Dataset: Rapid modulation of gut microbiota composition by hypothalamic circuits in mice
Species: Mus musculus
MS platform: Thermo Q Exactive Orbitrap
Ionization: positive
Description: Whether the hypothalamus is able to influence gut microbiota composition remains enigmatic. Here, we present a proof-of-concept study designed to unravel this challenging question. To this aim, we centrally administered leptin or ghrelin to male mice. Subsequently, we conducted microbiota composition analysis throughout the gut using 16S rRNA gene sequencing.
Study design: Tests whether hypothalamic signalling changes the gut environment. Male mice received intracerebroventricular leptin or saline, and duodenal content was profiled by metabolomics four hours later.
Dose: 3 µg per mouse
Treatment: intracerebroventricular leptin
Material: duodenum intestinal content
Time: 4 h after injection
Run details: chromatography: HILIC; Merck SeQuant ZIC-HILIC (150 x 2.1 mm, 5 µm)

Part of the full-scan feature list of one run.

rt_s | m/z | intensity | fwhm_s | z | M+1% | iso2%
79 | 180.1017 | 2.6e5 | 13 | - | - | -
79 | 371.2424 | 1.9e5 | 16 | - | - | -
79 | 228.1593 | 1.8e5 | 36 | - | - | -
79 | 79.0413 | 1.7e5 | 33 | - | - | -
79 | 303.1711 | 1.5e5 | 29 | - | - | -
79 | 144.0808 | 1.1e5 | 16 | - | - | -
79 | 154.0862 | 9.9e4 | 33 | - | - | -
79 | 389.2543 | 9.7e4 | 53 | - | - | -
79 | 321.2421 | 4.4e4 | 23 | - | - | -
79 | 97.0760 | 4.2e4 | 20 | - | - | -
79 | 367.2112 | 3.9e4 | 13 | - | - | -
82 | 242.1385 | 1.5e6 | 13 | - | - | -
82 | 245.0952 | 1.5e6 | 10 | - | - | -
82 | 256.1540 | 4.9e5 | 29 | - | - | -
82 | 105.0426 | 3.2e5 | 20 | - | - | -
82 | 174.1124 | 2.8e5 | 16 | - | - | -
82 | 339.2526 | 1.9e5 | 20 | - | - | -
82 | 268.1541 | 1.8e5 | 16 | - | - | -
82 | 129.1021 | 1.3e5 | 20 | - | - | -
82 | 357.2630 | 1.3e5 | 13 | - | - | -
82 | 172.0968 | 5.8e4 | 16 | - | - | -
82 | 81.0252 | 3.5e4 | 16 | - | - | -
82 | 154.0610 | 3.2e4 | 20 | - | - | -
85 | 140.1069 | 1.1e6 | 16 | - | - | -
85 | 563.2647 | 9.5e5 | 23 | 1 | 31 | -
85 | 212.1491 | 9.4e5 | 16 | - | - | -
85 | 346.1787 | 5.6e5 | 19 | - | - | -
85 | 64.0160 | 4.4e5 | 16 | - | - | -
85 | 247.1109 | 3.4e5 | 16 | - | - | -
85 | 79.9898 | 2.2e5 | 20 | - | - | -
85 | 186.1124 | 1.5e5 | 10 | - | - | -
85 | 374.1989 | 7.4e4 | 19 | - | - | -
88 | 151.0614 | 1.7e6 | 82 | - | - | -
88 | 256.1752 | 1.6e6 | 13 | - | - | -
88 | 376.1895 | 1.0e6 | 10 | - | - | -
88 | 360.1944 | 7.4e5 | 10 | - | - | -
88 | 244.1541 | 6.9e5 | 13 | - | - | -
88 | 231.1337 | 6.5e5 | 26 | - | - | -
88 | 392.2175 | 5.1e5 | 19 | - | - | -
88 | 424.3051 | 4.5e5 | 16 | - | - | -
88 | 146.0812 | 3.7e5 | 16 | - | - | -
88 | 455.3222 | 3.6e5 | 13 | - | - | -
88 | 176.0376 | 3.6e5 | 16 | - | - | -
88 | 212.1281 | 3.0e5 | 13 | - | - | -
88 | 287.1961 | 2.8e5 | 23 | - | - | -
88 | 321.1726 | 2.8e5 | 16 | - | - | -
88 | 144.0656 | 2.4e5 | 16 | - | - | -
88 | 160.0967 | 2.3e5 | 23 | - | - | -
88 | 369.3512 | 1.7e5 | 26 | - | - | -
88 | 164.0375 | 1.4e5 | 16 | - | - | -
88 | 274.1834 | 1.3e5 | 32 | - | - | -
88 | 118.0651 | 1.2e5 | 16 | - | - | -
88 | 237.1483 | 1.1e5 | 26 | - | - | -
88 | 517.3025 | 7.9e4 | 45 | - | - | -
88 | 103.0947 | 6.5e4 | 49 | - | - | -
88 | 134.0811 | 6.1e4 | 144 | - | - | -
91 | 372.2923 | 1.6e6 | 13 | - | - | -
91 | 372.2486 | 1.3e6 | 19 | - | - | -
91 | 328.2226 | 1.1e6 | 13 | 1 | 20 | -
91 | 80.0493 | 1.0e6 | 13 | - | - | -
91 | 358.2329 | 7.2e5 | 26 | - | - | -
91 | 344.2174 | 6.3e5 | 19 | - | - | -
91 | 243.1701 | 5.4e5 | 23 | - | - | -
91 | 215.1388 | 4.6e5 | 13 | - | - | -
91 | 115.0500 | 4.2e5 | 13 | - | - | -
91 | 300.2011 | 4.1e5 | 10 | - | - | -
91 | 390.2047 | 2.9e5 | 10 | - | - | -
91 | 96.0442 | 1.8e5 | 19 | - | - | -
91 | 358.2765 | 1.4e5 | 23 | - | - | -
91 | 81.0643 | 8.5e4 | 85 | - | - | -
95 | 314.2069 | 1.1e6 | 19 | - | - | -
95 | 217.1181 | 8.4e5 | 19 | - | - | -
95 | 469.3017 | 4.8e5 | 29 | - | - | -
95 | 362.1739 | 4.8e5 | 16 | - | - | -
95 | 401.2386 | 4.3e5 | 16 | - | - | -
95 | 443.2860 | 4.0e5 | 13 | - | - | -
95 | 376.2231 | 2.8e5 | 13 | - | - | -
98 | 755.5600 | 1.1e6 | 10 | 1 | 47 | -
98 | 246.1522 | 9.1e5 | 23 | 1 | 9 | -
98 | 302.1707 | 8.2e5 | 10 | - | - | -
98 | 406.2331 | 6.1e5 | 19 | - | - | -
98 | 325.2118 | 5.3e5 | 13 | - | - | -
98 | 388.2537 | 4.6e5 | 19 | - | - | -
98 | 152.1070 | 3.8e5 | 19 | - | - | -
98 | 299.1388 | 2.9e5 | 23 | - | - | -
98 | 447.2597 | 2.1e5 | 16 | - | - | -
98 | 126.0913 | 1.7e5 | 32 | - | - | -
98 | 425.2759 | 1.0e5 | 23 | - | - | -
101 | 357.1111 | 1.3e6 | 13 | - | - | -
101 | 139.0502 | 1.1e6 | 10 | - | - | -
101 | 323.0580 | 9.5e5 | 13 | - | - | -
101 | 718.5810 | 5.9e5 | 10 | - | - | -
101 | 230.1650 | 5.3e5 | 13 | - | - | -
101 | 256.1024 | 5.0e5 | 13 | - | - | -
101 | 193.1587 | 3.8e5 | 19 | - | - | -
101 | 400.2437 | 3.6e5 | 10 | - | - | -
101 | 98.0600 | 3.0e5 | 285 | - | - | -
101 | 459.2269 | 2.8e5 | 13 | - | - | -
101 | 208.0637 | 2.5e5 | 13 | - | - | -
101 | 445.2652 | 2.1e5 | 10 | - | - | -
101 | 229.1546 | 1.8e5 | 19 | - | - | -
101 | 198.1124 | 1.6e5 | 10 | - | - | -
101 | 455.2864 | 1.5e5 | 16 | - | - | -
101 | 274.1647 | 1.3e5 | 16 | - | - | -
101 | 135.1167 | 1.3e5 | 19 | - | - | -
101 | 387.2233 | 1.2e5 | 23 | - | - | -
101 | 232.1368 | 9.7e4 | 39 | - | - | -
104 | 417.2161 | 1.1e6 | 13 | - | - | -
104 | 373.2217 | 3.5e5 | 13 | 1 | 25 | -
104 | 479.2500 | 3.0e5 | 16 | - | - | -
104 | 320.1603 | 2.2e5 | 16 | - | - | -
104 | 227.1753 | 1.3e5 | 13 | - | - | -
104 | 167.0896 | 5.4e4 | 66 | - | - | -
104 | 324.2894 | 4.1e4 | 13 | - | - | -
108 | 261.1443 | 1.7e6 | 10 | - | - | -
108 | 144.9822 | 1.4e6 | 23 | - | - | -
108 | 84.0807 | 1.4e6 | 111 | - | - | -
108 | 533.3254 | 1.0e6 | 36 | 1 | 33 | -
108 | 371.1996 | 8.2e5 | 10 | - | - | -
108 | 348.1584 | 5.2e5 | 13 | - | - | -
108 | 290.1166 | 5.0e5 | 13 | - | - | -
108 | 484.3632 | 4.8e5 | 19 | 1 | 26 | -
108 | 326.2071 | 4.4e5 | 13 | - | - | -
108 | 432.2802 | 3.5e5 | 13 | - | - | -
108 | 83.0405 | 2.2e5 | 49 | - | - | -
108 | 328.1863 | 2.2e5 | 36 | - | - | -
108 | 483.3174 | 1.5e5 | 26 | - | - | -
108 | 126.0661 | 5.3e4 | 85 | - | - | -
111 | 262.1647 | 1.7e6 | 13 | - | - | -
111 | 177.0659 | 1.6e6 | 13 | - | - | -
111 | 154.0499 | 5.1e5 | 13 | - | - | -
111 | 245.1494 | 4.7e5 | 13 | - | - | -
111 | 227.1389 | 4.1e5 | 13 | - | - | -
111 | 178.0896 | 3.7e5 | 13 | - | - | -
111 | 371.2284 | 3.6e5 | 26 | - | - | -
111 | 390.2354 | 3.2e5 | 13 | - | - | -
111 | 127.0866 | 3.1e5 | 20 | - | - | -
111 | 316.1322 | 2.7e5 | 13 | - | - | -
111 | 416.2104 | 2.0e5 | 13 | - | - | -
111 | 516.2993 | 1.6e5 | 33 | - | - | -
111 | 272.1312 | 1.6e5 | 23 | - | - | -
111 | 356.2174 | 1.5e5 | 20 | - | - | -
111 | 390.1689 | 1.2e5 | 16 | - | - | -
111 | 102.0550 | 1.0e5 | 20 | - | - | -
111 | 265.1543 | 9.7e4 | 16 | - | - | -
111 | 214.1074 | 7.7e4 | 16 | - | - | -
111 | 168.1230 | 4.9e4 | 66 | - | - | -
111 | 502.4977 | 4.3e4 | 75 | - | - | -
111 | 195.0876 | 3.9e4 | 56 | - | - | -
111 | 86.0235 | 3.9e4 | 69 | - | - | -
111 | 235.1692 | 3.6e4 | 20 | - | - | -
114 | 190.0896 | 9.2e5 | 13 | - | - | -
114 | 403.2006 | 8.2e5 | 10 | - | - | -
114 | 114.0551 | 7.4e5 | 13 | - | - | -
114 | 360.1947 | 6.5e5 | 10 | - | - | -
114 | 184.0968 | 3.7e5 | 20 | - | - | -
114 | 176.0376 | 3.7e5 | 13 | - | - | -
114 | 295.0778 | 3.5e5 | 13 | - | - | -
114 | 247.1287 | 3.5e5 | 20 | - | - | -
114 | 472.2220 | 3.1e5 | 26 | 1 | 19 | -
114 | 154.0616 | 2.6e5 | 13 | - | - | -
114 | 436.2537 | 2.2e5 | 10 | - | - | -
114 | 453.3069 | 2.1e5 | 13 | - | - | -
114 | 130.0612 | 1.9e5 | 13 | - | - | -
114 | 362.1377 | 1.8e5 | 10 | - | - | -
114 | 473.2968 | 1.8e5 | 16 | - | - | -
114 | 290.1419 | 1.7e5 | 16 | - | - | -
114 | 220.1290 | 1.7e5 | 16 | - | - | -
114 | 239.1641 | 1.3e5 | 13 | - | - | -
114 | 433.2112 | 9.3e4 | 23 | - | - | -
114 | 165.0909 | 8.0e4 | 23 | - | - | -
114 | 457.2655 | 6.6e4 | 16 | - | - | -
117 | 118.0862 | 1.6e6 | 105 | - | - | -
117 | 286.1759 | 1.3e6 | 13 | 1 | 14 | -
117 | 399.2598 | 1.2e6 | 13 | 1 | 23 | -
117 | 208.0638 | 7.9e5 | 10 | - | - | -
117 | 277.1215 | 6.4e5 | 20 | 1 | 12 | -
117 | 316.1864 | 6.2e5 | 13 | 1 | 14 | -
117 | 176.0739 | 6.2e5 | 10 | - | - | -
117 | 340.2227 | 4.4e5 | 13 | - | - | -
117 | 358.1969 | 4.1e5 | 13 | - | - | -
117 | 413.2393 | 4.0e5 | 10 | - | - | -
117 | 415.2548 | 3.7e5 | 13 | - | - | -
117 | 259.1650 | 3.6e5 | 13 | - | - | -
117 | 234.1851 | 3.3e5 | 13 | - | - | -
117 | 360.2122 | 2.9e5 | 29 | - | - | -
117 | 401.2393 | 2.4e5 | 13 | - | - | -
117 | 486.2883 | 2.3e5 | 16 | - | - | -
117 | 471.2629 | 2.2e5 | 13 | - | - | -
117 | 476.3063 | 1.9e5 | 13 | - | - | -
117 | 498.3269 | 1.7e5 | 16 | - | - | -
117 | 431.2318 | 1.7e5 | 13 | - | - | -
117 | 141.1134 | 1.6e5 | 20 | - | - | -
117 | 204.0867 | 1.5e5 | 13 | - | - | -
117 | 230.1021 | 1.5e5 | 16 | - | - | -
117 | 444.2225 | 1.4e5 | 13 | - | - | -
117 | 406.2072 | 1.4e5 | 10 | - | - | -
117 | 405.1797 | 1.3e5 | 13 | - | - | -
117 | 501.3355 | 1.2e5 | 16 | - | - | -
117 | 514.3735 | 1.1e5 | 10 | - | - | -
